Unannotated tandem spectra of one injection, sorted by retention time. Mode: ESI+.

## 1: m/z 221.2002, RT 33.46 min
203.0457 100
161.0595 40
177.1151 34
161.9963 28
204.1341 25
163.0974 19
136.0794 18
133.1133 17
193.1523 17
179.1165 14
209.0057 11
164.9803 10
150.1911 9
123.0599 7
175.0669 7
175.8107 6
86.9855 5
157.8911 5
113.0337 4

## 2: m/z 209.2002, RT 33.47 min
191.0797 100
149.0745 85
182.2243 81
167.0840 52
152.0657 36
100.0827 23
153.0929 22
192.1496 21
139.1076 20
124.0608 18
151.0975 11
135.1519 8
168.0506 7
173.1375 6
110.1175 4
147.1501 4

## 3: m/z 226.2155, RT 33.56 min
166.0965 100
167.1532 61
86.0913 28
100.0640 26
141.0849 20
208.1339 13
150.0940 12
209.2221 6
123.0820 5

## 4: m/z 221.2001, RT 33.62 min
203.1569 100
161.9628 53
175.1429 30
160.9143 27
165.1588 26
163.1859 25
136.1383 21
133.0143 21
204.2237 17
179.0561 16
164.0601 14
180.0555 12
177.1155 10
125.0912 9
123.1324 9
193.1712 9
115.1019 6
176.0250 6
151.0835 6
149.1730 5
159.0980 5
182.9040 5
111.0036 4

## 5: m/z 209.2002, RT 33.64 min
191.1321 100
182.1693 86
149.0237 66
167.0508 37
139.0225 36
153.2021 26
124.1515 15
151.0804 10
173.1789 6
111.0637 5

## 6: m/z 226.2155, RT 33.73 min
166.0620 100
167.1047 56
86.1044 32
100.0845 31
140.9863 22
208.1595 15
150.1469 10
209.2071 9
154.8435 5
165.1538 5
123.1643 4
184.1650 4

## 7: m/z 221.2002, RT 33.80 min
203.1964 100
160.9816 51
175.1200 36
193.1820 34
179.1464 27
165.1438 26
162.0404 26
136.1464 18
163.1256 14
178.2321 14
133.0385 12
207.0160 11
177.1379 11
164.1341 8
124.9211 8
150.9713 6
189.1970 6
112.8593 6
185.1540 5
205.2460 5
146.9673 4

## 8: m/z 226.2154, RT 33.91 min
166.0533 100
167.0876 50
86.0610 30
100.0493 23
141.1111 19
208.1719 17
150.0972 11
168.1193 7
165.0699 7
209.1375 6
123.0318 5

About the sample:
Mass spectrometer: LTQ Velos ETD
Sample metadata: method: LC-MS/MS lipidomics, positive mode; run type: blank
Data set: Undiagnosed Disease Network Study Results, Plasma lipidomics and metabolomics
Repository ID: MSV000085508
